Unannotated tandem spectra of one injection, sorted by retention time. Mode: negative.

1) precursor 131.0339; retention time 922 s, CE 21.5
52.9914;7 | 85.0648;13 | 87.0438;43 | 99.9244;35 | 113.9249;100 | 129.1601;8 | 131.0336;22

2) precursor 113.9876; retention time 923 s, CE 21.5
68.9943;100 | 69.9976;85 | 97.9299;24 | 113.9877;15

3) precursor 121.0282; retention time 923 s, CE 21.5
57.0091;3 | 86.0729;3 | 94.0282;5 | 113.9535;3 | 121.0283;100

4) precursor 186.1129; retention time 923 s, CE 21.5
125.0959;65 | 142.8971;16 | 158.8918;22 | 186.1128;100

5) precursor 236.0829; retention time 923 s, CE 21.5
71.0973;33 | 76.0915;8 | 91.9300;23 | 103.9187;25 | 145.9293;11 | 174.0088;22 | 176.0249;59 | 178.0402;100 | 180.0991;8 | 187.8449;9 | 236.0845;14

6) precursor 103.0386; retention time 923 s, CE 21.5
57.0331;100 | 59.0487;18 | 99.9243;16 | 100.9246;21 | 103.0388;32

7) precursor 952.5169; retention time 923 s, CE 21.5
100.9334;2 | 110.8568;2 | 173.1859;2 | 203.8656;2 | 228.7992;2 | 555.1897;5 | 556.1922;14 | 625.2867;3 | 627.2121;4 | 906.5095;8 | 952.5156;100

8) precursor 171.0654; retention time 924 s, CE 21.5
93.9529;10 | 111.0799;14 | 127.0752;100 | 164.1893;10 | 166.1815;10 | 171.0657;46

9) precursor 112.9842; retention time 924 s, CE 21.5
68.9943;100 | 112.9843;9

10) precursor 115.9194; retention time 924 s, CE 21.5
99.9244;12 | 115.9194;100

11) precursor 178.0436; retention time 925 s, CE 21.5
84.9892;10 | 146.0138;5 | 146.0478;7 | 162.0245;57 | 178.0434;100

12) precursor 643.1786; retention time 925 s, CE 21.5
88.8909;4 | 100.9322;19 | 115.9193;45 | 158.9745;100

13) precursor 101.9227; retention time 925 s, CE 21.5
99.9244;100 | 101.9227;72

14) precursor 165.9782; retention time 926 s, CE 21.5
57.9745;1 | 134.0058;1 | 165.9781;100

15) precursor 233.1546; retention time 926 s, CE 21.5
83.0485;1 | 101.9471;1 | 114.8591;1 | 188.9417;1 | 213.0273;1 | 219.2166;2 | 233.1541;100

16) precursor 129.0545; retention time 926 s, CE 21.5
85.0280;80 | 99.9243;100 | 129.0546;60

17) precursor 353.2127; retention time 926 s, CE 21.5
147.9635;3 | 239.8142;2 | 353.2126;100

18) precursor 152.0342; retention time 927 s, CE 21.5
72.9048;5 | 91.9300;17 | 92.9274;9 | 94.9246;5 | 141.0705;6 | 152.0343;100

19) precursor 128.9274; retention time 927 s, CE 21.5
85.0280;44 | 99.9244;100 | 101.0233;17

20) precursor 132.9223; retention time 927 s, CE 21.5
100.9323;8 | 115.9194;100 | 116.9196;5 | 132.9222;20

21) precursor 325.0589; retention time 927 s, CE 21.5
162.0247;31 | 163.0326;16 | 325.0589;100

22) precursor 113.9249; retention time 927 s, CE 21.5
59.0486;2 | 68.9943;41 | 69.9976;38 | 71.0432;5 | 97.9299;11 | 113.9249;100

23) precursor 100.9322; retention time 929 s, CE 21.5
69.9660;4 | 100.9322;100

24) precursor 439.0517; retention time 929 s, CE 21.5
68.9944;6 | 112.9843;74 | 195.8532;5 | 217.9314;4 | 224.1038;5 | 252.1320;4 | 325.0590;100 | 419.1469;4

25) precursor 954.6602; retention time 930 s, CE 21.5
277.2173;34 | 279.2331;47 | 736.4928;100

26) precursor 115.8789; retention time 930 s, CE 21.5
99.9244;100

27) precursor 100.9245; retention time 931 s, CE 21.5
83.9295;2 | 100.9247;100

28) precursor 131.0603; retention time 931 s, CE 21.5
58.0686;2 | 85.0644;6 | 87.0436;11 | 95.0196;2 | 98.9380;3 | 99.9245;14 | 113.9250;47 | 131.0604;100

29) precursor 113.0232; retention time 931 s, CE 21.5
68.9943;100

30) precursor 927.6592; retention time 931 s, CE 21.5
305.2125;100 | 323.2239;12 | 863.6372;22

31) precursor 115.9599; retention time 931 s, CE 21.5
70.9404;13 | 97.9299;5 | 99.9244;100 | 115.9587;6

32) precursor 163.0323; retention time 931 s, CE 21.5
54.0459;4 | 59.8981;3 | 70.0238;30 | 70.0279;9 | 75.0850;4 | 85.8719;3 | 101.9226;8 | 118.9230;15 | 118.9915;26 | 119.0490;15 | 163.0323;100

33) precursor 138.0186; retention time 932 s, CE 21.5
83.9938;2 | 108.0203;8 | 108.8986;3 | 108.9060;2 | 138.0185;100

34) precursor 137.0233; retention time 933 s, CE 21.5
63.9045;7 | 93.0331;100 | 108.0204;14 | 137.0232;74

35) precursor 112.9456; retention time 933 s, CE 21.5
68.9943;100

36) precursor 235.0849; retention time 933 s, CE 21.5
66.9892;19 | 71.0055;100 | 71.0096;37 | 72.9208;20 | 89.9241;28 | 90.9320;48 | 103.9187;40 | 106.9265;29 | 128.9842;29 | 145.0159;92 | 146.9587;75 | 178.0402;21

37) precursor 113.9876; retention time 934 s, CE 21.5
68.9942;100 | 69.9976;93 | 97.9299;25 | 113.9876;21

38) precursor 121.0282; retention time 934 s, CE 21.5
94.0283;5 | 102.0243;3 | 121.0282;100

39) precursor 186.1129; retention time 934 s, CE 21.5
125.0959;57 | 142.8971;11 | 158.8924;19 | 186.1129;100

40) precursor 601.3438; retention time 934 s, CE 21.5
68.9276;52 | 565.3668;100

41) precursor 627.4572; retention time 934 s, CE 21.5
82.0525;2 | 120.0989;2 | 132.8236;2 | 142.0579;1 | 147.0556;3 | 163.0325;22 | 187.9406;2 | 202.9296;2 | 244.2385;2 | 359.8320;2 | 581.5317;2 | 599.4620;7 | 627.4568;100

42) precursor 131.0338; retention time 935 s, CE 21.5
85.0646;15 | 87.0436;29 | 99.9245;26 | 113.9250;100 | 131.0337;19

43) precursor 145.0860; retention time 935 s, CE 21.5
83.0488;5 | 99.9245;6 | 100.9322;51 | 101.9324;6 | 115.9194;100 | 116.9195;11

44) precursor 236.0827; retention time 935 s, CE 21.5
88.9158;8 | 91.0975;9 | 91.9300;28 | 103.9191;28 | 174.0087;27 | 176.0246;83 | 178.0402;100 | 236.0829;29

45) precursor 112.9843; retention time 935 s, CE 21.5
68.9943;100 | 112.9843;10

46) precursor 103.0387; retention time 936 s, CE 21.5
57.0331;100 | 75.1064;8 | 100.9244;30 | 103.0386;31

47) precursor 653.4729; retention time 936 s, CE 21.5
69.0509;6 | 69.0550;35 | 117.1253;2 | 147.0553;3 | 163.0326;20 | 248.0321;2 | 253.2166;2 | 359.0567;2 | 373.9599;2 | 496.2164;2 | 511.0365;2 | 577.1298;2 | 625.4781;7 | 653.4724;100

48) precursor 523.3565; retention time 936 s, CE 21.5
57.4053;2 | 58.1494;2 | 58.1519;6 | 62.1555;2 | 65.2272;2 | 69.5347;4 | 69.5388;23 | 75.0223;2 | 97.2662;3 | 108.5189;2 | 109.7811;2 | 523.3563;100

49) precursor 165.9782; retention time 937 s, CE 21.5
57.9745;1 | 134.0059;1 | 165.9781;100

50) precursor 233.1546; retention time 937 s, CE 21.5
65.9730;1 | 83.0485;1 | 177.8386;1 | 188.9418;1 | 201.9402;1 | 219.1590;1 | 219.1777;1 | 233.1542;100

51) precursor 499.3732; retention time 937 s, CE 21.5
147.0552;3 | 154.1929;1 | 163.0326;19 | 286.9321;1 | 313.9012;1 | 352.6635;1 | 378.2963;2 | 378.8338;1 | 471.3784;11 | 499.3728;100

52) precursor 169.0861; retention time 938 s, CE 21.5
70.9759;50 | 71.0486;9 | 78.9484;9 | 97.0642;14 | 125.0597;17 | 125.0958;100 | 143.0020;8 | 146.0674;8 | 169.0857;59

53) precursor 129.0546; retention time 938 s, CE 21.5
70.9403;92 | 70.9445;69 | 85.0281;100 | 99.9243;68

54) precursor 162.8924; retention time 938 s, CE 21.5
68.9525;22 | 68.9568;50 | 70.0487;3 | 106.0611;3 | 111.9916;2 | 116.9264;3 | 118.9231;5 | 118.9914;13 | 119.0491;9 | 119.9226;4 | 162.8926;100

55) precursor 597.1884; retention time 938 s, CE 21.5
58.9442;5 | 100.9321;20 | 112.9842;12 | 115.9193;44 | 129.1143;5 | 158.9746;100 | 177.8672;5 | 288.6867;6 | 369.3815;6 | 517.0067;8

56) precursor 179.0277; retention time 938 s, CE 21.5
59.0123;8 | 71.0121;8 | 84.9891;13 | 134.9867;19 | 146.0473;7 | 150.9538;6 | 163.0278;8 | 179.0276;100

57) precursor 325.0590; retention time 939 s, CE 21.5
162.0247;29 | 163.0325;15 | 325.0590;100

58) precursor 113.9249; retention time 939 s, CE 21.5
68.9943;69 | 69.9976;63 | 97.9299;13 | 113.9250;100

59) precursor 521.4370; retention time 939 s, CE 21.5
57.9355;1 | 57.9387;6 | 69.3029;8 | 521.4365;100

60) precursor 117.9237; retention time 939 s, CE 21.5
99.9244;62 | 100.9246;10 | 101.9227;4 | 117.9274;100

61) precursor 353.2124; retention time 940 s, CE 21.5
77.9368;2 | 78.9542;2 | 310.1158;3 | 353.2123;100

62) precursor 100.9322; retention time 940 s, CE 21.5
99.9244;30 | 100.8978;1 | 100.9247;29 | 100.9322;100 | 100.9655;1

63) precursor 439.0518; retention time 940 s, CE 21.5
68.9940;8 | 84.9088;4 | 107.1190;4 | 112.9842;77 | 113.8790;4 | 219.2604;10 | 287.0194;4 | 325.0225;7 | 325.0589;100

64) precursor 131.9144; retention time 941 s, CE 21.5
99.9244;7 | 100.9321;5 | 115.9194;100

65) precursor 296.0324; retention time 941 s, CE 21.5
54.9798;3 | 55.9829;2 | 296.0322;100

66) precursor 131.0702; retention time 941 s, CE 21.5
85.0643;11 | 87.0438;45 | 99.9245;44 | 113.9249;100

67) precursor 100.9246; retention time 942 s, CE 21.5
99.9244;34 | 100.8977;1 | 100.9247;32 | 100.9322;100 | 100.9649;1

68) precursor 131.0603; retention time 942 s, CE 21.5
55.0457;2 | 70.8848;11 | 70.8886;5 | 85.0645;3 | 87.0439;15 | 98.9378;3 | 99.9245;9 | 113.9250;32 | 131.0604;100

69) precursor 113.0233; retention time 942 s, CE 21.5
68.9943;100

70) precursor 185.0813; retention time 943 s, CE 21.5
123.0804;7 | 125.0959;14 | 140.8988;69 | 141.0912;55 | 156.8939;100 | 185.0812;53

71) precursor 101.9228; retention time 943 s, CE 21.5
57.0330;4 | 68.9149;91 | 99.9244;100 | 101.9226;63

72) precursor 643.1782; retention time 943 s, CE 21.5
100.9321;19 | 114.8667;5 | 115.9194;53 | 138.8727;5 | 158.9744;100 | 330.8953;6 | 583.9373;5

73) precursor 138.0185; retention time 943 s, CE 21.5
91.0179;2 | 108.0202;13 | 138.0184;100

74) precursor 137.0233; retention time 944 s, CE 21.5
65.9732;7 | 93.0331;100 | 108.0199;8 | 112.0673;7 | 137.0233;97

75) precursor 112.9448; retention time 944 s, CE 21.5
68.9943;100

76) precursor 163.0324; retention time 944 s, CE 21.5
51.0141;3 | 51.8994;4 | 61.9870;4 | 101.9230;5 | 117.9178;4 | 118.9235;9 | 118.9912;21 | 119.0491;12 | 142.9241;5 | 163.0324;100

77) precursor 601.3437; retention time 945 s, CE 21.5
565.3666;100

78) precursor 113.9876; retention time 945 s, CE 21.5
68.9942;100 | 69.9976;92 | 97.9299;26 | 113.9878;18

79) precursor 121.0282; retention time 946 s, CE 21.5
61.9853;3 | 90.8938;3 | 121.0282;100

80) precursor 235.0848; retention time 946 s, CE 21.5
90.9318;66 | 94.9649;20 | 102.9322;40 | 103.9186;40 | 106.9267;45 | 128.9844;44 | 145.0157;100 | 145.9302;32 | 146.9588;68 | 149.8916;25 | 173.0105;40 | 178.0404;25 | 192.0792;23

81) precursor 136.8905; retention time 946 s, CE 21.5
93.0331;36 | 107.9651;3 | 116.8573;3 | 136.8904;100

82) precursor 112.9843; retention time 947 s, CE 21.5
68.9942;100 | 112.9842;9

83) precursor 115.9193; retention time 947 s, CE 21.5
99.9243;11 | 115.9194;100

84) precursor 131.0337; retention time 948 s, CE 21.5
69.9782;35 | 69.9825;8 | 85.0642;7 | 87.0437;22 | 98.9379;6 | 99.9244;23 | 113.9249;100 | 131.0338;10

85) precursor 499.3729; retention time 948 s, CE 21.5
147.0551;4 | 162.0255;1 | 163.0324;19 | 265.2422;1 | 313.8116;1 | 471.3785;12 | 499.3725;100

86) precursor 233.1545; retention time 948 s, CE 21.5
70.9741;3 | 70.9784;1 | 83.0487;1 | 108.9519;1 | 200.9388;1 | 201.9406;1 | 233.1541;100

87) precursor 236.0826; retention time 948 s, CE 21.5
61.8901;10 | 91.9302;24 | 103.9189;31 | 135.9930;12 | 174.0090;27 | 176.0242;75 | 178.0400;100 | 182.1566;9 | 190.9276;8 | 207.8914;8 | 236.0821;24

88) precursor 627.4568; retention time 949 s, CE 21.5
58.0807;2 | 87.0851;2 | 134.9870;2 | 163.0324;23 | 397.7990;2 | 599.8018;2 | 627.4567;100

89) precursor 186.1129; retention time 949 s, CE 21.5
56.9831;3 | 94.0663;3 | 99.9244;4 | 103.1222;4 | 105.1087;3 | 125.0959;62 | 142.1229;4 | 142.8967;20 | 158.8919;29 | 186.1127;100

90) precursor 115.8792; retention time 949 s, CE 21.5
70.4069;9 | 99.9243;100

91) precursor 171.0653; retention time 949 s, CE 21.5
57.0331;14 | 59.0123;15 | 71.8999;11 | 93.9624;12 | 127.0752;100 | 127.1118;18 | 171.0651;60

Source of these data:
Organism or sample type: Solanum lycopersicum
Acquired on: Thermo Q Exactive Plus Orbitrap
Material: roots
Treatment: control (no waterlogging)
Method: C30 reversed phase, negative mode
Strain: Moneymaker
Extract: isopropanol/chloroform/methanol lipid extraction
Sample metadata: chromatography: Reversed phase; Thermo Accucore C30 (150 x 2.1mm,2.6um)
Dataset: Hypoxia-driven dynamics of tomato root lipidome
